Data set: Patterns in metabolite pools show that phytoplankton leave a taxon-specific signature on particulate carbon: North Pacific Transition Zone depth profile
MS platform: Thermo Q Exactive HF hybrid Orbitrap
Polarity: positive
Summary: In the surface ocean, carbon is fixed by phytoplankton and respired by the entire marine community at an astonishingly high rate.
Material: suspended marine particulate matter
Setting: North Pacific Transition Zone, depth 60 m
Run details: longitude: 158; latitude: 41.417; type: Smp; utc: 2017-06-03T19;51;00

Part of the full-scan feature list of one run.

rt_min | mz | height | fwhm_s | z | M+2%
13.07 | 99.092 | 3.2e4 | 33 | - | -
13.08 | 122.097 | 3.1e4 | 85 | - | -
13.10 | 181.051 | 5.7e4 | 150 | - | -
13.13 | 438.998 | 1.1e5 | 144 | - | -
13.13 | 190.098 | 3.4e4 | 19 | - | -
13.14 | 648.885 | 4.3e4 | 68 | - | -
13.14 | 227.506 | 3.9e4 | 27 | - | -
13.16 | 115.059 | 7.0e4 | 7 | - | -
13.16 | 311.051 | 4.3e4 | 6 | - | -
13.19 | 267.061 | 7.0e4 | 7 | - | -
13.21 | 125.020 | 5.1e4 | 192 | - | -
13.21 | 216.085 | 4.1e4 | 106 | - | -
13.21 | 540.991 | 3.3e4 | 5 | - | -
13.22 | 223.056 | 5.5e4 | 5 | - | -
13.24 | 273.147 | 3.2e4 | 15 | - | -
13.24 | 326.925 | 3.2e4 | 12 | - | -
13.27 | 181.048 | 4.2e4 | 20 | - | -
13.28 | 398.968 | 5.4e4 | 71 | - | -
13.28 | 177.055 | 3.5e4 | 21 | - | -
13.30 | 181.082 | 5.5e4 | 89 | - | -
13.31 | 223.075 | 4.3e4 | 12 | - | -
13.31 | 115.050 | 3.2e4 | 6 | - | -
13.31 | 135.102 | 3.1e4 | 33 | - | -
13.33 | 628.909 | 3.3e4 | 47 | - | -
13.34 | 183.098 | 1.3e5 | 200 | - | -
13.34 | 500.949 | 4.8e4 | 143 | - | -
13.34 | 164.611 | 3.7e4 | 50 | - | -
13.34 | 91.030 | 3.3e4 | 60 | - | -
13.36 | 142.054 | 1.8e5 | 200 | - | -
13.36 | 115.059 | 7.0e4 | 29 | - | -
13.36 | 414.979 | 4.9e4 | 21 | - | -
13.37 | 140.021 | 1.2e5 | 178 | - | -
13.40 | 127.025 | 5.7e4 | 9 | - | -
13.42 | 173.031 | 2.3e5 | 8 | - | -
13.42 | 190.057 | 3.2e4 | 7 | - | -
13.43 | 166.082 | 8.5e4 | 89 | - | -
13.43 | 277.053 | 7.7e4 | 9 | - | -
13.45 | 194.059 | 9.0e4 | 36 | - | -
13.45 | 84.058 | 7.4e4 | 166 | - | -
13.45 | 274.274 | 4.3e4 | 75 | - | -
13.46 | 167.013 | 7.0e4 | 95 | - | -
13.46 | 126.091 | 3.5e4 | 42 | - | -
13.46 | 142.048 | 3.1e4 | 15 | - | -
13.48 | 199.180 | 3.8e4 | 54 | - | -
13.48 | 139.028 | 3.6e4 | 15 | - | -
13.49 | 397.971 | 6.0e4 | 162 | - | -
13.49 | 163.075 | 5.5e4 | 49 | - | -
13.49 | 285.030 | 4.4e4 | 19 | - | -
13.49 | 458.883 | 3.4e4 | 16 | - | -
13.51 | 328.978 | 5.1e4 | 104 | - | -
13.52 | 395.008 | 3.9e4 | 35 | - | -
13.54 | 175.144 | 5.4e4 | 13 | - | -
13.54 | 141.102 | 3.4e4 | 14 | - | -
13.54 | 150.066 | 3.4e4 | 13 | - | -
13.55 | 182.024 | 7.7e4 | 7 | - | -
13.55 | 178.083 | 5.2e4 | 199 | - | -
13.55 | 233.980 | 4.3e4 | 43 | - | -
13.57 | 139.050 | 4.6e4 | 37 | - | -
13.58 | 224.037 | 6.7e4 | 35 | - | -
13.60 | 165.064 | 2.3e5 | 192 | - | -
13.60 | 231.983 | 1.1e5 | 117 | - | -
13.60 | 415.981 | 4.5e4 | 62 | - | -
13.60 | 113.060 | 3.1e4 | 17 | - | -
13.61 | 237.987 | 9.9e4 | 74 | - | -
13.61 | 165.008 | 8.5e4 | 81 | - | -
13.61 | 185.034 | 7.6e4 | 17 | - | -
13.61 | 213.094 | 5.9e4 | 17 | - | -
13.63 | 256.264 | 3.4e4 | 25 | - | -
13.63 | 145.076 | 3.4e4 | 8 | - | -
13.64 | 167.007 | 4.4e4 | 87 | - | -
13.66 | 226.021 | 1.7e5 | 168 | - | -
13.66 | 163.033 | 8.3e4 | 167 | - | -
13.66 | 137.056 | 3.3e4 | 15 | - | -
13.66 | 228.019 | 3.2e4 | 20 | - | -
13.67 | 64.065 | 3.6e4 | 77 | - | -
13.73 | 115.059 | 7.8e4 | 19 | - | -
13.78 | 184.038 | 3.5e4 | 6 | - | -
13.78 | 333.026 | 3.1e4 | 74 | - | -
13.80 | 439.994 | 9.5e4 | 178 | - | -
13.80 | 143.055 | 5.3e4 | 80 | - | -
13.80 | 167.050 | 4.4e4 | 10 | - | -
13.80 | 545.940 | 4.2e4 | 35 | - | -
13.81 | 63.058 | 5.2e4 | 82 | - | -
13.81 | 223.096 | 3.3e4 | 76 | - | -
13.81 | 189.062 | 3.3e4 | 35 | - | -
13.81 | 396.037 | 3.3e4 | 57 | - | -
13.83 | 130.967 | 2.0e5 | 42 | - | -
13.83 | 182.024 | 8.0e4 | 15 | - | -
13.83 | 315.999 | 5.2e4 | 148 | - | -
13.83 | 354.978 | 3.7e4 | 25 | - | -
13.84 | 150.112 | 3.3e4 | 16 | - | -
13.87 | 280.999 | 4.5e4 | 43 | - | -
13.89 | 104.107 | 2.1e5 | 27 | - | -
13.89 | 143.067 | 1.2e5 | 84 | - | -
13.89 | 72.045 | 3.2e4 | 18 | - | -
13.90 | 168.044 | 2.1e5 | 189 | - | -
13.90 | 373.962 | 4.8e4 | 53 | - | -
13.90 | 710.879 | 4.5e4 | 19 | 1 | -
13.90 | 324.845 | 4.3e4 | 4 | - | -
13.93 | 101.071 | 2.7e5 | 10 | - | -
13.93 | 221.023 | 7.9e4 | 119 | - | -
13.93 | 498.951 | 7.4e4 | 41 | - | -
13.93 | 540.211 | 7.2e4 | 34 | - | -
13.93 | 142.123 | 4.3e4 | 13 | - | -
13.95 | 523.896 | 4.0e4 | 22 | - | -
13.96 | 208.039 | 3.2e4 | 33 | - | -
13.98 | 195.123 | 3.4e4 | 9 | - | -
13.99 | 157.097 | 3.4e4 | 48 | - | -
14.01 | 115.059 | 8.2e4 | 31 | - | -
14.01 | 356.938 | 5.5e4 | 28 | - | -
14.02 | 270.011 | 1.1e5 | 176 | - | -
14.02 | 279.001 | 7.0e4 | 72 | - | -
14.02 | 122.689 | 3.3e4 | 41 | - | -
14.04 | 227.018 | 1.9e5 | 167 | 1 | -
14.04 | 626.910 | 4.2e4 | 115 | - | -
14.04 | 126.035 | 3.6e4 | 119 | - | -
14.04 | 232.119 | 3.4e4 | 35 | - | -
14.04 | 126.091 | 3.2e4 | 21 | - | -
14.04 | 227.504 | 3.2e4 | 8 | - | -
14.05 | 394.007 | 6.1e4 | 143 | - | -
14.05 | 152.039 | 5.8e4 | 29 | - | -
14.05 | 194.887 | 4.2e4 | 48 | - | -
14.05 | 156.102 | 3.7e4 | 25 | - | -
14.07 | 241.024 | 3.4e4 | 25 | - | -
14.08 | 271.008 | 1.1e5 | 167 | - | -
14.08 | 74.531 | 3.8e4 | 11 | - | -
14.08 | 223.987 | 3.2e4 | 67 | - | -
14.10 | 121.966 | 3.3e4 | 35 | - | -
14.11 | 499.952 | 4.6e4 | 68 | - | -
14.11 | 243.016 | 4.2e4 | 27 | - | -
14.13 | 142.002 | 4.5e4 | 34 | - | -
14.13 | 503.912 | 4.4e4 | 38 | - | -
14.13 | 165.102 | 3.8e4 | 41 | - | -
14.14 | 153.033 | 2.0e5 | 201 | - | -
14.14 | 240.998 | 5.5e4 | 68 | - | -
14.14 | 169.097 | 4.3e4 | 13 | - | -
14.14 | 227.508 | 4.0e4 | 54 | - | -
14.14 | 395.008 | 3.3e4 | 34 | - | -
14.20 | 649.883 | 5.6e4 | 71 | - | -
14.20 | 333.082 | 3.6e4 | 67 | - | -
14.20 | 627.911 | 3.5e4 | 33 | - | -
14.20 | 232.984 | 3.5e4 | 48 | - | -
14.20 | 731.854 | 3.4e4 | 5 | - | -
14.20 | 119.084 | 3.2e4 | 23 | - | -
14.22 | 241.019 | 2.3e5 | 167 | - | -
14.22 | 647.883 | 5.6e4 | 26 | - | -
14.23 | 101.026 | 5.2e4 | 59 | - | -
14.23 | 118.035 | 4.3e4 | 60 | - | -
14.23 | 267.976 | 3.7e4 | 48 | - | -
14.23 | 628.909 | 3.6e4 | 57 | - | -
14.23 | 280.002 | 3.4e4 | 16 | - | -
14.25 | 109.101 | 4.6e4 | 151 | - | -
14.26 | 284.988 | 6.7e4 | 34 | - | -
14.29 | 158.015 | 7.1e4 | 117 | - | -
14.29 | 414.979 | 6.8e4 | 6 | - | -
14.29 | 102.022 | 5.5e4 | 75 | - | -
14.29 | 238.988 | 4.8e4 | 176 | - | -
14.29 | 502.915 | 4.3e4 | 70 | - | -
14.29 | 122.060 | 3.8e4 | 39 | - | -
14.31 | 199.006 | 7.8e4 | 142 | - | -
14.31 | 157.028 | 6.7e4 | 153 | - | -
14.31 | 648.885 | 4.7e4 | 24 | - | -
14.31 | 142.048 | 4.5e4 | 12 | - | -
14.31 | 710.879 | 3.5e4 | 7 | - | -
14.31 | 256.264 | 3.4e4 | 24 | - | -
14.31 | 228.019 | 3.3e4 | 9 | - | -
14.32 | 185.034 | 5.8e4 | 30 | - | -
14.32 | 239.985 | 5.4e4 | 18 | - | -
14.32 | 454.960 | 5.2e4 | 37 | - | -
14.35 | 543.941 | 5.7e4 | 95 | - | -
14.37 | 76.076 | 2.8e5 | 5 | - | -
14.37 | 106.087 | 2.7e5 | 13 | - | -
14.37 | 122.006 | 2.7e5 | 167 | - | -
14.37 | 99.092 | 2.6e5 | 6 | - | -
14.37 | 165.113 | 2.6e5 | 41 | - | -
14.37 | 154.097 | 2.5e5 | 4 | - | -
14.37 | 222.112 | 2.5e5 | 53 | - | -
14.37 | 117.102 | 2.5e5 | 6 | - | -
14.37 | 138.103 | 2.4e5 | 5 | - | -
14.37 | 138.055 | 2.3e5 | 4 | - | -
14.37 | 166.097 | 2.2e5 | 10 | - | -
14.37 | 168.069 | 2.1e5 | 4 | - | -
14.37 | 143.082 | 2.0e5 | 4 | - | -
14.37 | 136.087 | 1.9e5 | 4 | - | -
14.37 | 168.113 | 1.9e5 | 5 | - | -
14.37 | 83.015 | 1.9e5 | 27 | - | -
14.37 | 122.071 | 1.9e5 | 4 | - | -
14.37 | 72.081 | 1.9e5 | 4 | - | -
14.37 | 129.066 | 1.8e5 | 4 | - | -
14.37 | 114.067 | 1.8e5 | 5 | - | -
14.37 | 152.082 | 1.8e5 | 4 | - | -
14.37 | 414.989 | 1.6e5 | 4 | - | -
14.37 | 140.004 | 1.6e5 | 180 | - | -
14.37 | 84.056 | 1.6e5 | 4 | - | -
14.37 | 139.123 | 1.5e5 | 4 | - | -
14.37 | 105.066 | 1.5e5 | 4 | - | -
14.37 | 167.093 | 1.5e5 | 4 | - | -
14.37 | 84.012 | 1.5e5 | 164 | - | -
14.37 | 85.040 | 1.5e5 | 5 | - | -
14.37 | 100.112 | 1.5e5 | 7 | - | -
